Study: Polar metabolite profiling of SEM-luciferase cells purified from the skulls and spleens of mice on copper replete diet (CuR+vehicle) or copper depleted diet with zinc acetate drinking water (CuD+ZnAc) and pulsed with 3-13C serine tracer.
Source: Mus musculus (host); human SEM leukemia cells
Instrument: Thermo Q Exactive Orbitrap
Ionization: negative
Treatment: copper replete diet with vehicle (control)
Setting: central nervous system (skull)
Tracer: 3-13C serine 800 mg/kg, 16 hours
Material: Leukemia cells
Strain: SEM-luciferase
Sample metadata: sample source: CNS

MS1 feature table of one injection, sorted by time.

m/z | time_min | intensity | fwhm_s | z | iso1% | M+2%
122.003 | 2.56 | 7.0e5 | 37 | - | - | -
149.001 | 2.56 | 5.7e5 | 16 | - | - | -
113.025 | 2.56 | 4.2e5 | 16 | - | - | -
384.964 | 2.56 | 4.1e5 | 13 | - | - | -
78.011 | 2.56 | 3.0e5 | 24 | - | - | -
85.030 | 2.56 | 2.8e5 | 25 | - | - | -
132.930 | 2.56 | 2.7e5 | 6 | - | - | -
124.003 | 2.56 | 2.1e5 | 8 | - | - | -
150.990 | 2.58 | 3.1e6 | 43 | 1 | 12 | -
178.052 | 2.58 | 7.2e5 | 14 | - | - | -
151.998 | 2.58 | 6.5e5 | 36 | - | - | -
96.978 | 2.58 | 6.3e5 | 31 | - | - | -
456.975 | 2.58 | 2.9e5 | 10 | - | - | -
136.990 | 2.58 | 2.5e5 | 8 | - | - | -
179.989 | 2.60 | 1.5e6 | 44 | - | - | -
186.114 | 2.60 | 7.4e5 | 18 | - | - | -
284.957 | 2.60 | 6.2e5 | 17 | - | - | -
262.975 | 2.60 | 4.7e5 | 10 | - | - | -
196.007 | 2.60 | 3.3e5 | 24 | - | - | -
224.978 | 2.62 | 3.3e6 | 32 | - | - | -
179.001 | 2.62 | 1.6e6 | 21 | - | - | -
148.999 | 2.62 | 8.0e5 | 16 | - | - | -
150.998 | 2.62 | 3.9e5 | 28 | - | - | -
183.984 | 2.62 | 3.6e5 | 13 | - | - | -
323.170 | 2.62 | 3.0e5 | 22 | - | - | -
397.948 | 2.64 | 3.3e6 | 21 | - | - | -
179.992 | 2.64 | 1.4e6 | 41 | - | - | -
533.993 | 2.64 | 6.8e5 | 9 | - | - | -
222.971 | 2.64 | 5.2e5 | 31 | - | - | -
399.944 | 2.64 | 4.7e5 | 21 | - | - | -
83.014 | 2.66 | 2.7e6 | 8 | - | - | -
122.033 | 2.66 | 9.2e5 | 12 | - | - | -
480.892 | 2.66 | 6.1e5 | 17 | - | - | -
368.967 | 2.66 | 5.3e5 | 12 | - | - | -
129.031 | 2.66 | 4.6e5 | 18 | - | - | -
222.015 | 2.66 | 3.1e5 | 29 | - | - | -
112.987 | 2.68 | 1.5e6 | 7 | - | - | -
224.987 | 2.68 | 5.6e5 | 36 | - | - | -
194.007 | 2.70 | 4.8e5 | 20 | - | - | -
178.927 | 2.70 | 4.5e5 | 29 | - | - | -
170.992 | 2.70 | 4.0e5 | 10 | - | - | -
461.909 | 2.72 | 1.4e6 | 20 | - | - | -
442.933 | 2.72 | 1.2e6 | 12 | - | - | -
244.946 | 2.72 | 6.6e5 | 10 | - | - | -
492.878 | 2.72 | 5.6e5 | 7 | - | - | -
301.996 | 2.72 | 4.6e5 | 13 | - | - | -
144.031 | 2.72 | 4.6e5 | 15 | - | - | -
521.993 | 2.72 | 4.0e5 | 10 | - | - | -
178.985 | 2.74 | 1.8e6 | 28 | - | - | -
151.006 | 2.74 | 1.2e6 | 40 | - | - | -
392.987 | 2.74 | 1.1e6 | 18 | - | - | -
117.056 | 2.74 | 9.3e5 | 14 | - | - | -
120.009 | 2.76 | 1.9e6 | 45 | - | - | -
130.931 | 2.76 | 9.4e5 | 7 | - | - | -
200.003 | 2.76 | 8.6e5 | 21 | - | - | -
133.995 | 2.76 | 5.9e5 | 17 | - | - | -
179.976 | 2.76 | 4.7e5 | 36 | - | - | -
84.009 | 2.76 | 4.1e5 | 31 | - | - | -
72.993 | 2.76 | 4.0e5 | 10 | - | - | -
125.978 | 2.78 | 7.4e5 | 14 | - | - | -
137.998 | 2.78 | 5.4e5 | 37 | - | - | -
462.902 | 2.80 | 6.8e5 | 10 | - | - | -
223.981 | 2.80 | 6.2e5 | 13 | - | - | -
130.018 | 2.80 | 4.9e5 | 28 | - | - | -
430.929 | 2.81 | 2.2e6 | 22 | - | - | -
140.982 | 2.81 | 2.2e6 | 9 | - | - | -
414.921 | 2.81 | 1.1e6 | 18 | - | - | -
404.931 | 2.81 | 8.2e5 | 9 | - | - | -
876.869 | 2.81 | 6.9e5 | 8 | - | - | -
448.921 | 2.83 | 3.5e6 | 13 | - | - | -
260.923 | 2.83 | 3.2e6 | 22 | - | - | -
190.970 | 2.83 | 2.1e6 | 8 | - | - | -
490.883 | 2.83 | 2.0e6 | 17 | - | - | -
109.041 | 2.83 | 1.5e6 | 8 | - | - | -
121.983 | 2.83 | 1.1e6 | 41 | - | - | -
143.963 | 2.83 | 7.7e5 | 11 | - | - | -
109.017 | 2.83 | 4.4e5 | 7 | - | - | -
287.998 | 2.85 | 2.6e6 | 13 | - | - | -
384.944 | 2.85 | 2.3e6 | 18 | - | - | -
168.967 | 2.85 | 2.1e6 | 22 | - | - | -
854.888 | 2.87 | 3.4e6 | 15 | - | - | -
302.968 | 2.87 | 2.0e6 | 15 | - | - | -
96.999 | 2.87 | 1.5e6 | 37 | - | - | -
216.934 | 2.87 | 1.0e6 | 20 | - | - | -
84.992 | 2.87 | 8.4e5 | 5 | - | - | -
845.900 | 2.87 | 7.5e5 | 8 | - | - | -
95.992 | 2.87 | 5.6e5 | 10 | - | - | -
290.980 | 2.89 | 2.1e6 | 22 | - | - | -
187.949 | 2.89 | 1.8e6 | 17 | - | - | -
106.736 | 2.89 | 8.4e5 | 10 | - | - | -
322.981 | 2.89 | 8.3e5 | 24 | - | - | -
150.986 | 2.91 | 3.4e6 | 21 | - | - | -
95.014 | 2.91 | 3.2e6 | 42 | - | - | -
143.959 | 2.91 | 1.5e6 | 15 | - | - | -
81.976 | 2.91 | 1.2e6 | 9 | - | - | -
321.966 | 2.91 | 1.1e6 | 6 | - | - | -
185.961 | 2.93 | 2.2e6 | 26 | - | - | -
108.995 | 2.93 | 1.4e6 | 15 | - | - | -
107.014 | 2.93 | 1.2e6 | 13 | - | - | -
126.990 | 2.93 | 9.3e5 | 9 | - | - | -
